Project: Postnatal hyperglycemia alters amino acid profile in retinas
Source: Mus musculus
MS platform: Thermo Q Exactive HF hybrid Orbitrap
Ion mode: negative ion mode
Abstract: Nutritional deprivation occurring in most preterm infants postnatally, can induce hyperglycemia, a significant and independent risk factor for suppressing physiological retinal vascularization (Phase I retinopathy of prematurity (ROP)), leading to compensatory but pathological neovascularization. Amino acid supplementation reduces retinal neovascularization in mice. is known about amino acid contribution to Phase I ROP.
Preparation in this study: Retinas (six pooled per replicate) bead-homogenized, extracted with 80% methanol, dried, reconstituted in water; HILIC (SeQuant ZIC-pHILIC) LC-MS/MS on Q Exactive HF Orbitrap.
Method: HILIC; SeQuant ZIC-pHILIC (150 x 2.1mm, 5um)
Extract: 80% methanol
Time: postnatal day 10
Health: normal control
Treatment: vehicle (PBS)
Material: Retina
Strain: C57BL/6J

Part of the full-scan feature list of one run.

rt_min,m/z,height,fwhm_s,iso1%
11.45,292.058,9.5e4,18,-
11.45,222.863,8.0e4,49,-
11.45,396.018,7.8e4,16,-
11.45,101.071,6.4e4,19,-
11.45,122.998,5.6e4,15,-
11.45,306.174,5.2e4,13,-
11.45,196.053,4.4e4,14,-
11.45,936.605,3.4e4,13,-
11.45,931.150,3.3e4,12,-
11.48,316.034,1.4e5,21,-
11.48,80.964,1.1e5,30,-
11.48,207.989,9.0e4,27,-
11.48,93.018,5.2e4,56,-
11.48,133.887,5.0e4,27,-
11.48,200.055,4.6e4,18,-
11.48,123.881,4.3e4,15,-
11.48,291.131,3.5e4,9,-
11.48,222.867,3.4e4,20,-
11.48,88.386,2.9e4,46,-
11.50,124.081,1.3e5,14,-
11.50,279.076,3.9e4,11,-
11.50,339.063,2.9e4,7,-
11.52,167.043,1.0e5,16,-
11.55,338.073,5.5e4,18,-
11.55,466.123,4.1e4,9,-
11.58,382.100,1.5e5,12,-
11.58,341.109,6.0e4,12,-
11.58,411.075,5.9e4,19,-
11.58,166.017,4.8e4,15,-
11.58,226.270,2.5e4,12,-
11.58,256.236,2.4e4,12,-
11.60,164.071,3.5e4,46,-
11.60,174.985,2.6e4,12,-
11.60,173.056,2.3e4,7,-
11.62,90.970,1.4e5,9,-
11.62,328.128,6.8e4,12,-
11.62,258.038,4.2e4,11,-
11.62,302.055,3.3e4,17,-
11.62,297.972,2.5e4,6,-
11.62,78.293,2.0e4,25,-
11.65,432.087,1.4e5,11,-
11.65,350.073,1.3e5,15,-
11.65,102.036,5.0e4,20,-
11.65,366.067,4.4e4,22,-
11.65,557.103,4.0e4,4,-
11.65,418.102,3.4e4,14,-
11.65,134.048,2.4e4,8,-
11.65,100.039,2.1e4,14,-
11.65,320.062,1.9e4,21,-
11.67,113.034,1.3e5,14,-
11.67,293.099,1.3e5,12,-
11.67,454.126,9.3e4,12,-
11.67,262.973,3.2e4,11,-
11.67,468.129,2.5e4,14,-
11.67,273.056,2.1e4,12,-
11.70,174.087,1.1e5,15,-
11.70,174.122,5.7e4,15,-
11.70,174.165,4.5e4,9,-
11.70,173.915,4.5e4,9,-
11.70,247.093,4.4e4,14,-
11.70,151.055,3.5e4,14,-
11.70,331.046,3.4e4,8,-
11.70,482.121,3.4e4,11,-
11.70,107.065,2.8e4,15,-
11.72,349.089,1.3e5,12,-
11.72,222.863,7.3e4,12,-
11.72,145.949,7.0e4,10,-
11.72,202.002,6.8e4,18,-
11.72,102.036,6.3e4,11,-
11.72,145.981,4.6e4,15,-
11.72,504.160,3.3e4,6,-
11.72,128.008,3.3e4,12,-
11.72,146.024,3.1e4,16,-
11.72,353.540,2.8e4,16,-
11.72,115.022,2.2e4,20,-
11.75,154.026,1.1e5,18,-
11.75,314.112,6.9e4,12,-
11.75,196.022,5.5e4,15,-
11.75,192.032,3.2e4,16,-
11.75,98.973,3.2e4,18,-
11.75,159.029,2.9e4,18,-
11.75,153.014,2.5e4,10,-
11.75,85.011,2.0e4,28,-
11.78,168.042,1.3e5,13,-
11.78,241.011,1.1e5,18,-
11.78,351.094,8.4e4,12,-
11.78,102.073,7.2e4,15,-
11.78,131.034,6.8e4,13,-
11.78,96.986,6.0e4,15,-
11.78,243.075,5.8e4,16,-
11.78,181.013,5.8e4,19,-
11.78,659.232,4.6e4,9,-
11.78,245.056,4.3e4,15,-
11.78,130.076,2.9e4,12,-
11.80,280.035,1.6e5,12,-
11.80,357.107,1.3e5,10,-
11.80,123.992,6.8e4,13,-
11.80,365.124,5.1e4,10,-
11.80,174.672,2.7e4,16,-
11.80,279.344,2.3e4,17,-
